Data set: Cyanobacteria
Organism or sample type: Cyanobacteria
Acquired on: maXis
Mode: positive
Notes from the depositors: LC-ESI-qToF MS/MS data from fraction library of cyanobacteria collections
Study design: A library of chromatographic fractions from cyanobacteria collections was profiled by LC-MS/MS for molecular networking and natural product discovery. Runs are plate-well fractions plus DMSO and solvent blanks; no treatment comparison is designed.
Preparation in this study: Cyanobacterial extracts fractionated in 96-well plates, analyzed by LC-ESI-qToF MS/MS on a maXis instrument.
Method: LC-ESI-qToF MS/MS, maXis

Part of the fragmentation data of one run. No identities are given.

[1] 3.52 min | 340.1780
91.050 / 37
97.066 / 38
105.069 / 64
135.121 / 36
180.994 / 34
193.086 / 42
199.171 / 51
207.139 / 42
212.198 / 42
217.023 / 39
224.078 / 48
227.173 / 54
234.192 / 46
240.230 / 100
246.125 / 39
263.130 / 61
265.080 / 42
265.161 / 55
291.205 / 46
292.898 / 39
316.062 / 39
338.189 / 43

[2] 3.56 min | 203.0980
91.075 / 2
112.988 / 2
119.085 / 2
122.079 / 2
132.116 / 2
135.052 / 2
136.039 / 3
137.062 / 3
139.109 / 2
142.938 / 4
157.987 / 2
160.113 / 2
162.973 / 4
163.116 / 3
165.124 / 2
169.010 / 2
171.030 / 3
172.072 / 2
187.020 / 3
193.106 / 2
200.991 / 2
201.197 / 100

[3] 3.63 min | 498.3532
111.041 / 39
155.109 / 39
207.139 / 42
212.203 / 57
226.948 / 65
249.145 / 41
263.127 / 74
280.181 / 47
285.196 / 39
287.175 / 51
288.182 / 38
297.205 / 79
319.017 / 100
333.187 / 37
401.232 / 39
479.268 / 43
495.239 / 39
495.279 / 87
495.316 / 55
496.204 / 68
496.265 / 87
496.303 / 69

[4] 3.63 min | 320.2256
103.051 / 55
105.070 / 100
117.069 / 30
129.057 / 31
130.074 / 34
137.095 / 30
145.102 / 32
161.097 / 31
181.098 / 28
182.042 / 29
187.127 / 42
200.142 / 33
204.035 / 36
214.853 / 34
216.177 / 60
234.089 / 30
235.150 / 33
251.156 / 27
271.162 / 29
273.146 / 30
305.171 / 32
318.229 / 34

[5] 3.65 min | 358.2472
72.965 / 3
95.051 / 4
109.030 / 3
114.093 / 4
128.108 / 8
142.119 / 10
156.143 / 11
156.162 / 4
160.095 / 4
163.149 / 7
178.081 / 3
181.158 / 9
182.161 / 3
212.201 / 100
213.204 / 20
214.210 / 4
271.135 / 3
301.144 / 3
313.178 / 4
352.247 / 4
356.175 / 7
356.255 / 6

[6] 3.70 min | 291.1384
105.073 / 93
121.099 / 58
131.089 / 59
133.067 / 100
151.072 / 59
158.109 / 67
160.093 / 65
165.125 / 61
177.164 / 65
179.074 / 62
179.164 / 68
185.136 / 65
189.132 / 77
199.155 / 81
212.085 / 68
215.014 / 59
219.169 / 61
237.169 / 64
255.126 / 83
272.922 / 59
274.186 / 61
274.219 / 68

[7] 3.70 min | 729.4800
227.062 / 2
263.102 / 2
264.048 / 2
340.190 / 2
342.116 / 2
376.247 / 100
376.715 / 2
377.249 / 36
378.257 / 5
379.255 / 3
392.235 / 3
394.271 / 3
447.838 / 2
470.949 / 2
492.268 / 2
494.231 / 3
521.209 / 2
548.168 / 2
615.162 / 2
631.245 / 2
718.244 / 2
726.311 / 2

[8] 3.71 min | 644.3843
176.085 / 2
231.181 / 3
251.235 / 2
267.169 / 2
269.139 / 3
291.143 / 12
292.150 / 2
293.166 / 4
295.148 / 3
304.977 / 3
308.078 / 2
342.021 / 3
343.129 / 2
362.228 / 2
376.197 / 2
376.246 / 100
377.250 / 30
378.254 / 3
423.225 / 3
532.654 / 3
543.309 / 3
567.127 / 2

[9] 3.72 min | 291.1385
105.070 / 40
113.060 / 32
128.060 / 37
134.098 / 32
145.104 / 33
151.192 / 41
154.078 / 40
156.091 / 38
163.111 / 31
165.131 / 34
172.111 / 38
177.092 / 52
181.096 / 42
201.134 / 43
229.154 / 34
232.152 / 32
257.191 / 36
264.155 / 41
273.186 / 100
275.169 / 39
288.125 / 37
289.179 / 33

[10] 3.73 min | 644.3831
156.084 / 4
179.036 / 4
189.124 / 5
194.119 / 6
200.998 / 4
220.104 / 5
222.128 / 5
231.129 / 4
239.248 / 5
273.833 / 4
290.183 / 4
291.146 / 17
292.149 / 9
352.102 / 7
369.269 / 5
376.246 / 100
377.249 / 27
378.222 / 5
378.249 / 8
401.151 / 5
460.101 / 5
642.223 / 5

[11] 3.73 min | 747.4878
183.061 / 10
227.152 / 10
234.180 / 11
281.160 / 9
309.859 / 9
324.254 / 14
336.335 / 10
374.214 / 9
376.243 / 27
377.245 / 22
378.250 / 9
392.236 / 54
393.248 / 11
394.259 / 100
395.259 / 24
402.204 / 12
408.226 / 9
410.243 / 11
589.077 / 9
666.740 / 10
685.198 / 9
726.347 / 9

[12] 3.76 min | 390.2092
130.063 / 98
137.090 / 93
144.103 / 74
167.886 / 89
184.081 / 76
195.909 / 96
199.092 / 74
217.041 / 85
233.091 / 80
301.182 / 76
311.061 / 76
311.915 / 91
313.879 / 80
316.144 / 74
325.251 / 87
327.206 / 89
338.272 / 74
339.309 / 74
344.727 / 100
353.702 / 78
370.307 / 89
374.235 / 96

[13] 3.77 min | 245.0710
147.055 / 23
154.128 / 24
154.976 / 25
162.063 / 34
163.055 / 22
166.998 / 24
179.114 / 26
181.018 / 37
184.062 / 22
198.114 / 26
199.026 / 55
202.030 / 32
203.103 / 100
204.107 / 31
205.051 / 23
205.105 / 23
206.116 / 24
212.199 / 46
217.070 / 29
222.102 / 25
225.087 / 25
235.048 / 44

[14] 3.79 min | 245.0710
76.049 / 15
111.077 / 13
112.139 / 15
140.148 / 14
148.990 / 15
156.140 / 14
158.954 / 14
165.090 / 13
171.120 / 14
173.131 / 15
177.063 / 18
180.988 / 16
198.041 / 14
199.027 / 50
203.105 / 100
206.114 / 16
212.200 / 38
213.207 / 15
215.028 / 18
217.038 / 18
235.953 / 15
243.134 / 21

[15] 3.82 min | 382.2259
148.074 / 7
162.137 / 7
172.062 / 7
179.092 / 8
182.024 / 7
185.098 / 7
193.057 / 7
209.101 / 8
216.095 / 8
231.184 / 7
243.065 / 7
277.243 / 7
278.059 / 11
295.907 / 8
302.157 / 7
308.721 / 8
314.088 / 8
318.243 / 28
379.199 / 7
379.266 / 20
380.153 / 9
380.277 / 100

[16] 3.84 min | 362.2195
145.022 / 33
164.048 / 40
165.051 / 40
179.063 / 33
188.124 / 32
207.097 / 55
218.127 / 36
228.889 / 37
234.182 / 100
261.151 / 55
262.992 / 46
264.235 / 62
265.233 / 34
279.116 / 34
285.066 / 34
312.133 / 34
319.151 / 44
322.178 / 33
328.234 / 67
331.183 / 36
332.662 / 35
360.256 / 42

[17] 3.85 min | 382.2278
47.043 / 14
134.059 / 15
148.099 / 15
156.141 / 16
158.104 / 14
185.100 / 15
194.058 / 16
216.139 / 16
226.954 / 15
234.179 / 40
257.038 / 14
260.200 / 17
261.139 / 15
267.133 / 20
276.111 / 15
286.044 / 17
288.235 / 14
290.166 / 16
303.706 / 17
318.238 / 34
348.150 / 15
380.278 / 100

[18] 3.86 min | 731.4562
82.969 / 4
234.185 / 8
235.183 / 3
235.892 / 3
273.053 / 3
303.172 / 3
312.158 / 4
355.678 / 3
362.230 / 5
364.238 / 4
368.215 / 3
376.245 / 100
377.249 / 24
378.249 / 10
380.284 / 4
392.241 / 20
393.241 / 10
394.257 / 12
395.255 / 3
408.242 / 4
636.953 / 4
729.301 / 3

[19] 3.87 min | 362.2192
151.033 / 69
151.052 / 46
151.089 / 52
153.055 / 57
171.118 / 49
205.099 / 61
206.125 / 89
221.112 / 49
228.892 / 49
234.182 / 76
236.100 / 48
261.110 / 49
264.230 / 85
312.267 / 47
319.149 / 82
325.107 / 48
328.224 / 100
329.234 / 88
331.180 / 69
332.132 / 53
340.248 / 51
360.245 / 47

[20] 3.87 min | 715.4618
95.053 / 3
105.073 / 2
169.085 / 3
217.146 / 2
234.175 / 4
292.850 / 3
302.225 / 3
327.159 / 2
354.174 / 2
354.264 / 2
356.057 / 2
362.228 / 42
363.238 / 10
364.239 / 5
376.246 / 100
377.248 / 23
378.244 / 3
410.255 / 3
411.160 / 2
509.281 / 2
596.093 / 2
600.338 / 2

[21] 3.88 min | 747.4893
183.063 / 7
195.141 / 8
234.180 / 9
267.126 / 7
273.142 / 7
294.115 / 8
306.361 / 7
318.189 / 7
332.219 / 7
362.224 / 7
376.245 / 100
377.249 / 21
380.282 / 18
390.228 / 7
392.239 / 40
393.245 / 17
394.259 / 52
395.276 / 7
410.243 / 8
582.338 / 8
701.465 / 7
728.387 / 7

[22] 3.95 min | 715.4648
165.054 / 2
209.113 / 2
234.181 / 6
237.175 / 2
302.216 / 2
359.185 / 1
359.279 / 2
361.221 / 2
362.231 / 43
363.235 / 14
364.248 / 5
367.212 / 2
376.246 / 100
376.321 / 3
377.198 / 2
377.250 / 19
377.322 / 2
378.252 / 6
595.841 / 2
673.769 / 2
683.210 / 1
701.418 / 1

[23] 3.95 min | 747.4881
59.023 / 3
137.062 / 3
165.052 / 2
178.090 / 3
225.051 / 3
234.184 / 4
235.179 / 3
275.067 / 2
320.220 / 3
324.150 / 2
336.185 / 2
376.246 / 100
377.248 / 19
378.251 / 6
391.194 / 2
392.242 / 10
393.206 / 3
393.243 / 5
394.255 / 18
395.264 / 3
610.308 / 3
708.833 / 3

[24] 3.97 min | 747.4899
209.133 / 4
234.184 / 7
330.748 / 3
355.021 / 4
371.127 / 3
376.245 / 100
377.250 / 23
378.256 / 6
390.232 / 5
391.263 / 3
392.241 / 21
393.244 / 11
394.258 / 15
395.198 / 4
395.259 / 7
396.311 / 3
397.250 / 3
398.239 / 4
409.196 / 4
533.270 / 3
550.346 / 4
671.070 / 4

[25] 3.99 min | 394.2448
142.120 / 17
152.944 / 14
173.152 / 14
178.079 / 18
182.128 / 15
183.063 / 16
204.169 / 18
234.185 / 63
253.147 / 14
263.011 / 18
264.916 / 16
279.165 / 14
299.148 / 16
319.188 / 18
327.174 / 16
327.880 / 16
330.169 / 18
349.087 / 15
373.189 / 18
376.247 / 31
391.334 / 18
392.239 / 100

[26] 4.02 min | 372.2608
107.085 / 8
110.099 / 10
122.859 / 11
141.076 / 8
142.122 / 8
156.103 / 23
156.148 / 10
172.101 / 8
181.157 / 8
212.200 / 37
213.197 / 10
234.195 / 8
251.143 / 9
268.125 / 8
273.195 / 8
275.197 / 8
296.129 / 9
331.247 / 10
340.700 / 9
354.265 / 100
355.268 / 25
358.076 / 8

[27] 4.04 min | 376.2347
77.062 / 41
156.173 / 38
165.051 / 62
181.162 / 29
199.179 / 29
213.204 / 40
217.123 / 32
234.182 / 100
238.906 / 26
253.099 / 27
273.112 / 26
287.126 / 32
301.331 / 26
313.961 / 34
339.727 / 27
354.271 / 48
355.266 / 46
356.275 / 45
364.048 / 29
372.278 / 37
373.196 / 28
373.731 / 28

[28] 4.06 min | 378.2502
165.055 / 2
234.183 / 3
235.185 / 2
375.264 / 1
376.246 / 100

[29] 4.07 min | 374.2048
95.084 / 12
105.073 / 16
111.081 / 14
155.165 / 14
156.103 / 59
174.114 / 13
187.153 / 13
204.086 / 14
212.201 / 20
237.113 / 15
250.141 / 13
250.941 / 13
257.210 / 13
260.123 / 12
302.243 / 12
335.175 / 13
354.266 / 100
356.210 / 17
356.650 / 14
357.271 / 12
366.159 / 15
372.264 / 21

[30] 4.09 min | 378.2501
104.029 / 3
112.116 / 3
135.121 / 3
175.074 / 4
180.099 / 5
207.134 / 3
230.155 / 3
239.159 / 5
249.028 / 3
257.942 / 3
279.055 / 3
291.157 / 3
294.696 / 3
313.192 / 3
339.016 / 4
345.215 / 3
351.131 / 3
354.275 / 3
364.124 / 3
372.977 / 3
376.128 / 4
376.246 / 100
